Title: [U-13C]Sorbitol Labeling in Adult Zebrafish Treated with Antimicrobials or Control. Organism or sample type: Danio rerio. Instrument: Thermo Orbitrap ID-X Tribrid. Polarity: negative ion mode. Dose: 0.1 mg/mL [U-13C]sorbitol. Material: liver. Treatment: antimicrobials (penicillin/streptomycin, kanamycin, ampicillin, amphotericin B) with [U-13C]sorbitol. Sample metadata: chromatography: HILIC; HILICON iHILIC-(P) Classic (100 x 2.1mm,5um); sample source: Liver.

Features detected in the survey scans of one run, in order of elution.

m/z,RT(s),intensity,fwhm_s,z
114.936,381,1.6e4,4,-
135.045,381,2.9e3,30,-
147.030,383,3.7e3,3,-
88.004,383,3.0e3,6,-
136.863,383,2.7e3,10,-
101.061,383,2.6e3,7,-
119.032,384,2.9e3,7,-
120.038,384,3.1e4,10,-
115.040,384,6.4e3,92,-
103.956,386,2.4e3,5,-
284.062,386,2.3e3,10,-
162.982,387,4.6e4,162,-
127.001,387,4.8e3,41,-
173.424,387,3.1e3,31,-
99.020,387,2.9e3,5,-
144.066,387,2.5e3,13,-
78.959,387,2.4e3,3,-
111.020,388,5.7e3,98,-
202.026,388,2.5e3,48,-
306.044,389,2.7e3,9,-
82.041,389,4.3e3,3,-
114.936,390,1.7e4,11,-
189.040,390,4.1e3,18,-
146.046,390,2.9e3,19,-
125.900,391,2.3e4,8,1
141.020,391,1.0e4,46,-
166.054,391,2.9e3,18,-
126.031,392,2.9e3,27,-
129.056,393,6.5e3,196,-
117.020,393,4.7e3,4,-
111.020,393,3.3e3,5,-
146.969,394,4.5e3,31,-
147.946,394,7.9e3,57,-
92.025,394,2.7e3,21,-
171.102,395,3.6e3,124,-
146.968,395,4.6e3,8,-
87.004,395,3.3e3,6,-
116.035,395,3.0e3,8,-
76.970,395,2.8e3,5,-
68.996,396,3.9e4,62,-
125.900,396,2.7e4,5,1
147.030,396,4.0e3,11,-
121.039,397,5.2e3,81,-
99.006,397,4.9e3,19,-
136.863,397,3.3e3,9,-
82.041,397,6.8e3,99,-
136.863,398,2.6e3,7,-
102.056,398,2.7e3,3,-
142.020,399,2.1e4,64,1
138.019,399,2.5e3,23,-
151.043,401,3.9e3,7,-
141.020,401,9.8e3,23,-
223.020,401,3.4e3,50,-
121.031,402,7.2e3,4,-
137.035,402,4.1e3,22,-
167.029,402,2.8e3,10,-
146.969,403,3.1e3,12,-
109.041,403,3.3e3,6,-
250.011,403,2.8e3,9,-
141.013,403,2.5e3,5,-
220.119,404,7.7e3,9,1
121.944,404,3.1e3,12,-
114.936,405,2.0e4,16,-
187.092,405,6.0e3,8,-
109.041,405,3.6e3,60,-
128.010,405,3.5e3,135,-
100.004,405,2.9e3,47,-
166.037,405,2.4e3,8,-
120.038,406,2.7e4,4,-
222.135,406,2.1e4,8,1
112.052,406,1.8e4,51,-
146.082,406,4.2e3,8,-
105.019,406,2.7e3,12,-
125.900,407,2.8e4,4,-
121.031,407,6.6e3,11,1
250.087,407,2.9e3,6,-
138.023,407,5.9e3,7,-
117.019,409,8.7e3,44,-
98.025,409,4.4e3,39,-
124.040,409,4.2e3,36,-
83.025,409,2.2e4,105,-
151.043,409,3.9e3,21,-
235.953,409,2.4e3,8,-
156.004,409,2.4e3,18,-
147.030,410,4.8e3,9,-
80.917,410,2.5e3,2,-
222.070,411,4.8e3,11,1
88.041,411,4.4e3,5,-
136.863,412,3.4e3,8,-
166.054,412,3.1e3,16,-
306.044,412,2.3e3,8,-
157.123,412,2.3e4,50,-
87.004,412,2.6e3,17,-
217.003,413,4.7e4,144,-
146.969,413,4.6e3,16,-
125.900,413,3.0e4,7,-
146.969,414,2.9e3,15,-
201.025,415,7.6e3,101,-
121.031,415,4.8e3,10,-
143.991,415,4.5e3,37,-
